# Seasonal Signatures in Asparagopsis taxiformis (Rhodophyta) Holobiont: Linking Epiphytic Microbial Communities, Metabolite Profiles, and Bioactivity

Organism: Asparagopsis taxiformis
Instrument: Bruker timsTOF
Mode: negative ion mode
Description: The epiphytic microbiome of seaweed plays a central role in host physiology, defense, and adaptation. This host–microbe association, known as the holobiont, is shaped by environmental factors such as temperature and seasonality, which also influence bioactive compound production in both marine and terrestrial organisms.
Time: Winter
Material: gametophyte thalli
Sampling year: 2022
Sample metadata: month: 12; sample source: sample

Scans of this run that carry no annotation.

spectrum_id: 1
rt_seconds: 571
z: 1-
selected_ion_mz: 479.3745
#m/z  Intensität
123.0454  100.0

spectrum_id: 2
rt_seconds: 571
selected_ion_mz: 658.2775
#m/z  Intensität
126.9054  100.0
162.8807  5.9

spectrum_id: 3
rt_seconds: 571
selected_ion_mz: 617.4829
#m/z  Intensität
126.9055  100.0
318.7106  25.6
363.1855  96.9
364.1897  17.9
531.3767  52.9
532.3781  30.9
601.4504  41.3
602.4470  35.4
617.4787  20.2

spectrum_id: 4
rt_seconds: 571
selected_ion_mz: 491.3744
#m/z  Intensität
126.9052  88.4
338.1855  100.0

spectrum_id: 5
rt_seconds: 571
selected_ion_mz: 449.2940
#m/z  Intensität
126.9029  23.1
363.1864  100.0
364.1883  39.8
433.2634  71.9
434.2680  24.9

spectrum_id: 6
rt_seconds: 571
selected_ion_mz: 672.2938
#m/z  Intensität
126.9050  100.0
269.2143  11.2
284.2507  13.2
284.2613  16.4
488.2601  10.8

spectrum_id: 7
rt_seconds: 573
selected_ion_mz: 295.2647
#m/z  Intensität
295.2661  100.0

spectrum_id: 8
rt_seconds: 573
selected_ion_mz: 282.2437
#m/z  Intensität
236.1076  12.9
282.2450  100.0

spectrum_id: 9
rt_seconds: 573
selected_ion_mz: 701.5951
#m/z  Intensität
126.9044  22.4
312.2933  21.4
313.2914  5.1
641.5747  100.0
642.5768  44.7
643.5778  22.5
654.4625  5.7
655.4232  9.6

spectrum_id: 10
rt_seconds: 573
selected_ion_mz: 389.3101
#m/z  Intensität
329.2869  100.0
330.2907  67.0

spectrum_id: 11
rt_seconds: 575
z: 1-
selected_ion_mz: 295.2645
#m/z  Intensität
142.9292  3.7
295.2645  100.0

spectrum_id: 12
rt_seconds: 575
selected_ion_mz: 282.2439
#m/z  Intensität
237.2216  19.6
251.2397  14.6
282.2467  100.0

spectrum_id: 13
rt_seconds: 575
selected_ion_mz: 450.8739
#m/z  Intensität
363.1860  59.4
364.1833  50.0
365.1868  23.6
389.2545  25.0
407.2554  20.3
433.2639  27.4
434.2685  26.0
450.8754  100.0

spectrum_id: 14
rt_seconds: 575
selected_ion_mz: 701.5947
#m/z  Intensität
126.9065  17.1
293.1699  5.5
312.2925  11.4
476.2751  5.9
496.2822  4.6
509.0470  4.9
641.4987  3.7
641.5742  100.0
642.5778  50.1
643.5782  14.7

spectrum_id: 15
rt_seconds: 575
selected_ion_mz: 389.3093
#m/z  Intensität
154.5073  65.3
329.2897  100.0

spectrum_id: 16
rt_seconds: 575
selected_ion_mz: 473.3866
#m/z  Intensität
126.9005  18.7
473.3846  100.0

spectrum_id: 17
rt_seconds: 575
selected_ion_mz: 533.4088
#m/z  Intensität
126.9057  21.3
433.3620  2.9
473.3858  100.0
473.4388  2.6
474.3865  32.4
475.3821  6.4

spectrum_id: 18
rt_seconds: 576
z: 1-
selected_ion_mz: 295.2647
#m/z  Intensität
295.2089  3.7
295.2645  100.0

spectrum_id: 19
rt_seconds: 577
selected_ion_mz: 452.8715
#m/z  Intensität
126.9041  31.3
364.1779  13.3
365.1850  12.6
389.1932  14.3
389.2529  32.0
407.2445  24.5
407.2676  100.0
408.2668  25.9
435.2585  15.3
452.8717  71.8

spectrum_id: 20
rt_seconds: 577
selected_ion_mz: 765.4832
#m/z  Intensität
126.9052  100.0
765.4811  58.5

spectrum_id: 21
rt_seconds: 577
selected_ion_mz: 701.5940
#m/z  Intensität
126.9062  13.2
164.0359  5.0
296.2608  6.0
312.2923  35.3
313.2984  8.6
426.2717  4.8
476.2759  4.6
496.2830  7.1
641.5734  100.0
642.5753  51.5
643.5468  4.9
643.5801  15.9

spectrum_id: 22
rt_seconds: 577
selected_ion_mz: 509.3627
#m/z  Intensität
130.9437  100.0

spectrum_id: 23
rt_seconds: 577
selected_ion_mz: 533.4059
#m/z  Intensität
126.9045  18.4
219.0879  4.5
458.3490  3.1
473.3852  100.0
473.5382  2.8
474.3869  49.3
475.3810  6.4
475.3929  9.8

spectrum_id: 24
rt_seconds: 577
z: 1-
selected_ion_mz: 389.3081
#m/z  Intensität
329.2874  100.0

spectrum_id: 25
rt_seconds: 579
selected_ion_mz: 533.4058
#m/z  Intensität
126.9057  10.3
387.2761  2.7
458.3589  2.2
473.3852  100.0
474.3860  45.9
475.3867  8.1

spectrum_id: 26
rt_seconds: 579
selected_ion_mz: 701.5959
#m/z  Intensität
126.9037  10.9
295.2633  5.5
305.0020  7.2
312.2899  24.9
313.2931  9.8
314.2939  4.2
456.2653  3.9
476.2701  7.0
496.2823  5.2
516.2839  5.9
641.5745  100.0
642.5777  72.5
642.8788  3.8
643.5701  11.3

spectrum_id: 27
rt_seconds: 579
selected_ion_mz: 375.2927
#m/z  Intensität
266.1779  100.0

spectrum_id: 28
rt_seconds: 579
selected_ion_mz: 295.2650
#m/z  Intensität
254.3109  3.0
295.2652  100.0

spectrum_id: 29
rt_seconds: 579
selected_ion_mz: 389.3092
#m/z  Intensität
295.2563  28.9
329.2888  100.0

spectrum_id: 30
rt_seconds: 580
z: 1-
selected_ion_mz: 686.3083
#m/z  Intensität
126.9051  61.3
312.2934  17.8
313.2916  19.6
343.0212  24.4
456.2507  17.4
641.5753  100.0
642.5745  46.9
